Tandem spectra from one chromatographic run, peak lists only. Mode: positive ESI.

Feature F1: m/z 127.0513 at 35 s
84.9600   21
101.0335   13
110.0249   7
111.0291   6
127.0499   100

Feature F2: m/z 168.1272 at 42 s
84.9611   22
89.0590   38
90.0643   7
102.9745   6
125.0966   5
150.0601   8
150.9199   7
151.0969   100
151.1861   7

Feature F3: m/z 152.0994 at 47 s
88.9602   6
89.0596   100
90.0596   9
107.0715   9
111.0092   5
132.0013   5
133.0900   11
134.0927   6
134.9824   5
152.0988   12

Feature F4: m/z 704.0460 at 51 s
84.0801   4
405.9298   5
414.9483   3
445.4449   5
482.0378   5
527.9627   4
586.6516   3
602.0294   8
630.7532   3
641.4534   3
643.9053   3
643.9398   3
644.0092   100
645.0059   13
659.7870   5
667.3091   5

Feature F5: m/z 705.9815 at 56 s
80.9454   6
84.9559   8
324.8771   8
372.8980   9
375.0083   6
393.9346   10
393.9675   10
488.8943   5
490.0887   6
496.7894   5
499.9973   6
502.7223   5
545.1531   6
568.8662   7
602.0142   10
603.8872   5
611.0713   7
622.0166   6
636.7443   6
644.0093   100
645.0084   19
704.3393   5
705.9800   16

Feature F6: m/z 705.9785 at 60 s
83.0627   13
86.0954   13
190.9646   6
319.2663   7
320.7956   8
331.2130   6
335.9539   6
476.0095   8
513.8899   8
539.7090   7
562.9615   5
581.9979   9
624.2946   11
633.0227   12
644.0069   100
645.0135   34
688.7704   6
705.9832   6

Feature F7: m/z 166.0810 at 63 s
84.9600   6
103.0696   5
120.0810   100
124.0884   4
125.9886   18
134.9328   3

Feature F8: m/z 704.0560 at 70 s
337.0441   6
346.9257   6
377.9724   5
448.8547   4
451.7411   7
457.0968   5
458.7603   6
471.8531   6
510.8375   5
532.8126   7
547.8279   4
552.9062   7
583.0423   6
606.1054   7
631.9740   4
643.2626   5
644.0079   100
645.0195   12
646.0197   9

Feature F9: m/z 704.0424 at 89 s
290.8788   7
389.1471   11
420.7829   8
434.7339   8
471.8181   9
540.0218   5
602.0198   5
609.8510   8
644.0099   100
644.6480   9
645.0120   18
660.1766   7
662.2024   7

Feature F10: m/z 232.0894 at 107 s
128.9533   21
173.0774   100
177.7997   43
186.1075   21
213.0328   24
227.0028   39
232.0865   84

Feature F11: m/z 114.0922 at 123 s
96.0822   4
101.9420   3
114.0909   100

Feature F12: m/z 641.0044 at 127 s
170.9258   100
197.0986   65
274.9050   91
279.0480   74
310.2238   53
391.9895   62
398.9485   47
440.1088   50
510.8352   56
524.0053   56
535.0649   53
538.9362   59
553.7460   56
562.2479   56
582.0400   74
602.0009   59
609.0847   53
615.1610   74
621.9879   76

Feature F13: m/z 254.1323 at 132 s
89.0606   24
103.0369   6
131.0716   3
133.0853   17
151.0978   5
177.1139   4
207.1224   7
239.1493   100

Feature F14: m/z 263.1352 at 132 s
116.9654   4
122.0743   5
148.0346   4
148.8946   5
178.9478   3
195.9714   4
207.0482   5
239.1524   4
258.9160   4
261.1014   9
261.1309   100
263.1359   47

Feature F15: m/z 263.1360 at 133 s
125.0605   3
135.0044   4
193.0703   3
261.0909   4
261.1314   100
263.1354   39

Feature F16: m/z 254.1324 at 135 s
87.0458   12
89.0597   31
103.0365   7
131.0680   13
133.0882   60
147.0656   6
151.0962   15
155.9774   4
177.1151   6
181.1242   6
194.0796   5
207.1187   5
208.1100   6
221.1356   7
239.1108   6
239.1489   100

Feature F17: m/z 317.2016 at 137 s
85.0281   5
87.0441   100
88.0460   5
105.0351   4
113.0622   5
131.0718   15
136.0636   6
157.0876   4
162.1335   7
172.9610   9
175.0039   8
175.0984   40
177.1107   5
189.1247   5
214.9877   6
219.1173   13
245.1347   5
255.2080   4
263.1476   36
280.1593   5
281.1629   11
298.1946   8
299.2085   5
305.9137   12

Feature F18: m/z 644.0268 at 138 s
111.0315   73
161.0188   50
239.0512   95
243.1063   41
287.0539   48
289.1801   39
321.0551   61
323.1259   52
341.2411   45
343.0565   43
347.6859   75
366.8649   93
379.1184   45
393.0114   41
423.0327   39
455.9813   43
459.2129   43
481.1368   48
492.9621   48
556.9485   43
564.8823   45
595.1318   50
597.0015   41
602.0236   100
620.8271   55
641.0005   50

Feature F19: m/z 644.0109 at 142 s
216.9932   8
218.9658   12
265.9341   5
266.7817   10
280.9918   7
281.0688   5
302.0042   7
324.8244   6
327.9633   7
328.2295   7
328.9304   7
411.0248   7
424.9670   7
433.0555   8
455.9853   8
470.9008   8
522.0037   6
536.8691   6
542.0150   5
568.1071   6
583.9618   7
598.7432   5
602.0233   33
604.0911   5
623.1500   7
628.2000   7
640.9667   6
644.0046   100

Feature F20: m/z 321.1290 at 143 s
132.1015   4
138.0667   4
158.9367   5
179.0674   6
189.0108   7
251.0941   5
253.9055   5
259.1518   3
261.0944   5
261.1330   10
269.0598   3
277.0937   3
319.1348   100
321.1332   24

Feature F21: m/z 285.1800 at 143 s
89.0608   100
90.0636   20
130.0476   6
133.0869   35
134.0871   24
135.0873   5
135.1394   4
159.0918   3
177.1108   14
178.1150   26
197.1237   5
214.1907   4
239.1552   5
240.1479   5
267.1482   3
276.0278   4
283.1774   38
285.1803   5

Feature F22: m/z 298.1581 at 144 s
89.0598   41
103.0406   8
133.0869   31
177.1134   20
283.1752   100

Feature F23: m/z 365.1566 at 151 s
79.8805   7
99.1155   7
163.0027   9
232.9850   9
241.0780   5
251.9225   8
269.0056   6
284.9281   9
287.8182   7
319.0218   5
319.0693   6
321.2483   12
331.9232   10
333.8751   5
338.0240   7
340.2242   7
341.2270   8
347.1292   7
363.1632   100
365.1577   97

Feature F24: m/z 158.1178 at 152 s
97.0639   12
106.9914   11
112.1167   7
114.0125   6
116.9789   11
124.9755   6
128.9512   5
158.1193   100

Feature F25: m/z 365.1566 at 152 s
305.1577   16
363.1639   100
365.1600   45

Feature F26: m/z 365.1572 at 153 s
305.1595   12
363.1628   100
365.1600   18

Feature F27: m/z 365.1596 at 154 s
305.1572   15
363.1628   100

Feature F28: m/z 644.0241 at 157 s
147.0741   68
192.0648   79
251.0025   63
335.9564   74
343.2041   53
346.1660   82
348.1194   68
375.0374   71
407.0160   47
418.9983   45
459.0919   61
472.8795   76
503.1723   68
517.9328   100
535.1257   53
543.1818   58
563.8349   97
578.9212   53
582.0073   55
582.0983   53
602.0131   55
607.3735   66
628.2645   76
637.9218   87
641.0107   66

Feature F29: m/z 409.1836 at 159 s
144.0645   4
208.0572   2
227.9627   4
230.9433   2
267.1199   2
281.0005   3
281.9606   3
294.8829   3
312.9011   4
333.8604   2
335.2269   2
348.0065   3
349.2031   2
349.6552   3
350.0679   2
361.0205   5
361.1518   3
362.0017   2
371.0786   2
385.0002   3
385.2415   2
389.1667   3
407.1870   35
409.1809   100

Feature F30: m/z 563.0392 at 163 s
271.0305   4
292.9550   5
293.0136   100
294.0151   20
295.0036   11

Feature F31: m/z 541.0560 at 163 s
156.0133   50
158.0069   3
270.9769   3
271.0322   100
272.0339   13
273.0299   14

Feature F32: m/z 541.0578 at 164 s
156.0119   35
157.0134   4
271.0317   100
272.0376   11
273.0297   5

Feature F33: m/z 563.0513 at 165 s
131.0864   7
138.0201   9
156.0081   6
219.0089   8
219.1032   10
243.0316   9
275.0771   9
292.1524   6
293.0123   100
295.0083   7
295.1576   9
306.8246   9
307.0990   6
311.0220   15
326.9903   9
334.0268   7
348.2284   8
353.2081   6
406.9348   10
415.2409   12
426.0550   6
427.0070   10
443.0947   9
474.9483   8
475.1703   7
503.1259   10
517.0530   8
521.9205   8

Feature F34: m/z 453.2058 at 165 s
240.1210   5
291.0233   3
293.0195   5
346.8435   4
347.0118   3
349.1571   3
411.8980   2
433.1720   4
444.1556   3
450.5013   4
451.2129   42
453.2087   100

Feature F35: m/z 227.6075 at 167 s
113.0575   26
127.8749   23
145.9303   44
146.9611   42
161.0669   64
162.9932   20
163.0283   58
174.0652   31
180.1064   83
189.0447   63
190.0449   29
205.0908   100
208.0786   19
215.0603   22

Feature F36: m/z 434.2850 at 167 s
89.0597   39
133.0858   43
134.0901   3
177.1114   21
221.1372   7
415.2535   100
416.2571   21
417.2593   5
432.2810   33

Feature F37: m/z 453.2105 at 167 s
393.2079   14
394.2114   4
451.2154   100
453.2122   13

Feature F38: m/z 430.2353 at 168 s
89.0600   35
103.0393   4
133.0856   38
177.1122   17
221.1389   4
371.2257   4
415.2543   100
416.2586   11

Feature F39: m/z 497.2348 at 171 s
175.0234   3
181.0916   3
263.9881   5
302.8588   3
321.9773   3
328.9451   5
329.0755   3
341.9399   2
350.0701   4
363.9989   2
364.8543   3
366.9848   2
394.0009   2
400.1988   3
403.0445   3
406.0352   3
412.2349   3
458.9808   3
472.2013   3
479.2889   6
495.2422   20
497.2371   100

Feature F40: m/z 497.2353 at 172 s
89.0595   2
133.0883   2
164.9858   2
177.0501   2
196.0787   3
226.0962   2
233.0765   3
254.0506   2
256.1289   2
279.2071   2
287.0901   2
300.9166   2
347.1396   3
363.7871   1
382.0547   3
386.9824   2
387.1429   2
391.0040   2
437.2419   3
442.9801   2
443.2330   2
476.9993   1
495.2412   44
497.2365   100

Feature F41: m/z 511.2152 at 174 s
164.9275   8
170.1195   7
211.0616   6
225.0777   8
239.1533   10
242.0742   7
243.9649   9
248.8586   5
263.0129   8
334.0852   7
335.1708   10
345.1471   12
371.1472   7
393.2117   9
395.0083   8
396.9639   10
424.1723   11
435.7805   7
445.0856   8
449.3534   8
451.2180   17
452.2107   9
476.9602   6
493.1913   6
509.1260   5
509.2210   100
511.2123   64

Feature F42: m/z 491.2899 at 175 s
87.0427   20
89.0607   40
91.0771   5
103.0400   38
104.0450   7
131.0700   12
133.0865   30
147.0635   9
163.1015   7
175.0947   5
177.1129   13
187.0988   4
191.0927   19
221.1379   13
235.1191   16
265.1681   6
279.1422   9
309.1927   5
371.2277   7
393.2003   5
415.2536   5
429.2365   6
437.2350   16
463.3672   4
473.2586   100
474.2604   27
475.2581   10
491.2892   29

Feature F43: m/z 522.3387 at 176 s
89.0600   36
133.0854   38
177.1120   18
221.1390   8
265.1644   4
459.2792   3
503.3064   100
504.3105   20
505.3146   6
520.3337   89
522.3389   7

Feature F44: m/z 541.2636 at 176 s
85.0284   3
157.1051   5
185.0898   2
191.0599   3
233.0758   2
243.9760   4
261.0949   4
261.1170   3
285.0149   3
323.2262   3
355.7424   3
385.7845   3
393.2209   4
405.8247   2
407.1920   4
465.0960   4
475.2566   3
481.7373   4
499.0443   2
499.2057   2
517.7866   5
522.0098   4
539.2714   23
541.2592   100

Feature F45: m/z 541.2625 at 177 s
90.8981   2
132.9855   2
158.9660   2
164.0723   2
168.9498   2
200.1391   2
217.1343   3
231.0806   3
249.9009   2
290.9561   3
291.0487   3
308.9748   2
330.8448   2
357.1785   2
363.2007   3
381.9597   2
383.0789   3
394.8874   2
446.4309   3
452.2217   2
453.7469   2
463.2661   3
466.8599   2
484.1149   2
535.7248   2
538.7801   2
539.2669   27
541.2642   100

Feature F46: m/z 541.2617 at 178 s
481.2599   6
482.2662   4
539.2686   100
541.2662   32

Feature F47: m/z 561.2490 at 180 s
107.9937   4
120.0829   7
133.0811   5
177.1086   6
182.0665   7
199.0964   5
207.0150   6
239.0881   7
243.1248   6
253.0909   7
259.1075   6
274.7759   7
299.1389   6
309.0526   5
316.9734   5
318.0126   7
356.0692   6
363.1055   6
375.1210   6
393.1497   6
415.1434   6
419.2256   5
447.1299   5
459.2765   7
483.3491   6
498.6970   5
513.8050   6
561.2518   100

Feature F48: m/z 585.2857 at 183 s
525.2884   12
583.2925   100
585.2875   22

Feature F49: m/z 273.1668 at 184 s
89.0601   11
124.0767   7
136.9293   8
215.9981   6
221.0506   5
238.0000   4
271.1555   5
273.1669   100

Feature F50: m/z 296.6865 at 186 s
87.0460   7
89.0607   84
90.0636   7
102.0687   25
109.1006   4
117.0921   5
124.0808   14
131.0640   5
133.0871   100
146.0926   11
155.0970   25
177.1156   20
213.1184   4
221.1441   11
237.0488   5
259.1089   5
268.0459   5
277.0804   5
279.1251   4

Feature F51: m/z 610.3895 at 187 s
89.0599   19
133.0858   24
177.1122   10
591.3583   43
592.3619   12
608.3854   100
610.3892   6

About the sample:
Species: Homo sapiens
Mass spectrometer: maXis impact HD
Preparation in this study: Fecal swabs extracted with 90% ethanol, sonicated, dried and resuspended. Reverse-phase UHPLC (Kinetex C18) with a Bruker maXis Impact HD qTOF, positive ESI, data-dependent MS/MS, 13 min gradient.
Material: stool (fecal swab)
Method: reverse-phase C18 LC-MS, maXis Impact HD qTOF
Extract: 90% ethanol-water
Data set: American Gut Phase 1 - Metabolomics
Repository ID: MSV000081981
